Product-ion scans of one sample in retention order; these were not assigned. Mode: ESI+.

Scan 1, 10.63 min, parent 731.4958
mass/charge	rel_int [%]
99.1183	9.3
178.0838	7.1
192.0054	8.3
195.0019	100.0
225.2210	6.7
269.0006	8.1
299.2314	6.5
299.2900	6.3
401.1804	9.7
419.2037	6.5
433.2269	10.7
511.1534	6.1
535.4891	9.0
537.5119	11.8
551.5225	9.5
552.4817	8.5
573.4789	8.3
577.4458	8.3
674.9676	7.3
687.1367	6.2
727.9796	7.8
728.5526	9.4

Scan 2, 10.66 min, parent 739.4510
mass/charge	rel_int [%]
141.0507	16.7
149.1330	19.5
194.9980	48.6
198.9781	100.0
207.2165	23.6
248.9579	19.0
257.0172	18.1
350.8737	17.2
442.0653	18.4
482.3820	21.3
497.2289	23.0
526.9789	23.0
552.5314	19.8
571.4938	23.6
669.4425	23.8
675.5086	18.1
683.4396	19.2
736.5079	27.6
736.5392	30.7
737.5217	50.9
737.5760	23.0
737.6575	19.5

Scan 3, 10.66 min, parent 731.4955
mass/charge	rel_int [%]
143.9737	7.7
189.1280	10.8
194.9724	16.0
195.0073	100.0
196.0228	18.9
299.2690	22.3
331.2152	8.3
359.1661	11.8
374.2300	7.8
397.1621	9.7
433.1666	11.7
476.2855	9.0
526.9355	8.3
541.1359	10.5
551.4935	10.2
551.5310	9.1
557.4073	10.6
559.4668	12.5
562.4651	9.3
685.3540	8.6
688.4512	9.1
727.5768	9.6

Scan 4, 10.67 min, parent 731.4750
mass/charge	rel_int [%]
137.1232	19.2
139.0727	7.9
151.1533	7.6
177.0065	16.8
195.0031	100.0
196.0127	13.7
197.0005	15.9
218.0908	7.9
307.2055	11.0
309.2764	8.2
311.2581	7.9
314.2401	7.6
489.2547	8.2
537.6216	10.2
538.4847	14.5
551.4910	8.1
553.4316	9.3
557.4631	16.0
618.4579	10.7
687.4250	8.6
728.4279	29.6
728.4757	12.9

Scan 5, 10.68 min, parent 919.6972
mass/charge	rel_int [%]
111.1233	56.4
115.8669	66.1
175.0323	62.9
198.9311	62.9
221.1278	56.4
222.1149	66.1
287.0821	57.2
310.2681	100.0
311.1042	62.9
382.9978	58.0
445.7409	68.6
575.3162	67.8
579.5388	83.0
602.0063	56.4
641.1363	58.9
645.2493	54.8
743.7767	61.3
752.5443	62.1
754.5164	88.7
857.6356	55.6
878.8835	76.6
915.6604	56.4

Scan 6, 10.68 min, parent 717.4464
mass/charge	rel_int [%]
123.1162	5.5
135.1087	7.7
176.9964	6.9
192.9874	6.5
194.9993	100.0
195.9921	8.8
208.1940	6.8
286.2334	5.6
320.0857	5.5
408.1676	6.0
477.4448	6.3
493.2188	6.5
523.4493	22.7
523.4888	10.8
524.4527	9.5
549.4628	6.3
563.4509	6.5
577.3652	5.5
577.4448	5.1
583.2686	5.5
701.4152	7.5
714.4531	5.1

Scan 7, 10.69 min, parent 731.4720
mass/charge	rel_int [%]
139.0736	8.0
163.1580	7.4
177.9964	8.8
195.0066	100.0
195.9995	11.8
239.2209	6.5
243.2439	7.7
290.2014	8.0
299.2723	6.6
398.9442	7.0
457.2505	7.3
469.1214	7.4
535.4473	7.6
537.4761	17.1
560.6187	6.3
562.9339	8.7
577.4870	6.4
721.7221	6.9
728.5328	11.0
729.4701	13.7
729.5211	12.9
729.5807	6.8

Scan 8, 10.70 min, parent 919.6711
mass/charge	rel_int [%]
157.1252	4.8
174.1088	5.2
183.0987	4.9
198.9633	4.6
198.9945	5.9
226.9529	5.6
311.1392	4.5
311.2824	4.7
356.1887	5.2
498.2236	4.8
547.3737	3.4
626.9188	3.3
686.2149	3.3
745.4404	5.5
747.5222	3.3
761.4321	4.0
764.2876	3.3
786.1082	3.4
859.6789	3.8
897.5312	3.6
917.6077	6.8
919.6682	100.0

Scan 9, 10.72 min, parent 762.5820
mass/charge	rel_int [%]
165.0956	13.5
167.1438	12.1
176.9920	8.9
194.9922	20.4
195.0281	14.2
198.9695	19.9
208.8939	9.4
216.9912	10.1
330.2695	10.0
337.2196	8.7
436.2971	10.8
447.2488	9.7
449.0165	8.8
462.3476	10.2
494.3562	8.7
505.3429	10.8
521.3356	9.1
607.4423	8.7
607.5327	9.8
650.4391	24.0
650.4821	26.7
762.5880	100.0

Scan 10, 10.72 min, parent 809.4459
mass/charge	rel_int [%]
176.0944	45.4
198.9910	36.0
200.9468	38.7
231.2244	39.3
238.9099	64.0
392.9237	35.3
445.1063	54.0
447.3021	67.3
482.2681	64.7
531.0215	48.0
534.3365	38.0
577.4186	46.7
577.4657	45.4
612.4719	48.7
706.5325	40.7
709.6603	37.4
717.3581	44.0
730.4106	76.7
739.4309	51.3
739.4986	37.4
807.4156	39.3
807.5270	100.0

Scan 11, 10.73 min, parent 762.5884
mass/charge	rel_int [%]
129.0461	49.1
198.9556	35.3
245.1061	32.1
259.1585	33.0
301.1093	33.9
353.1481	45.4
426.2044	39.4
429.2349	34.8
492.2875	33.9
494.3546	36.2
497.3025	32.6
565.4938	47.7
577.5245	33.0
606.4907	83.5
607.4611	34.8
624.9858	34.4
632.4706	33.0
650.4609	90.8
650.5007	100.0
651.4399	40.8
749.0594	54.6
759.5255	41.7

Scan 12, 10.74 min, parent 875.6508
mass/charge	rel_int [%]
119.0839	100.0
151.1395	72.9
202.9978	66.1
299.2505	52.5
310.2799	74.6
393.1096	51.7
530.1620	57.6
577.4926	50.0
604.4108	51.7
632.8804	62.7
734.5612	85.6
739.3958	93.2
809.5011	64.4
810.4785	55.1
843.6713	56.8
871.7540	72.9
872.1710	71.2
872.6467	80.5
873.1238	76.3
873.5597	45.8
873.6577	63.5
873.7327	64.4

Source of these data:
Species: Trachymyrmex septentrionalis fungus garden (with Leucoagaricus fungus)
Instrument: maXis
Study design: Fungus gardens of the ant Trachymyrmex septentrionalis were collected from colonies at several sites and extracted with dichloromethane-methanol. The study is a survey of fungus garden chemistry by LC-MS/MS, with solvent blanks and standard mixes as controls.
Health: healthy
Extract: dichloromethane-methanol 2:1
Material: fungus garden
Setting: North Carolina (colony collection site)
Latitude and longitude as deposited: 34.68 N, 78.60 W
Method: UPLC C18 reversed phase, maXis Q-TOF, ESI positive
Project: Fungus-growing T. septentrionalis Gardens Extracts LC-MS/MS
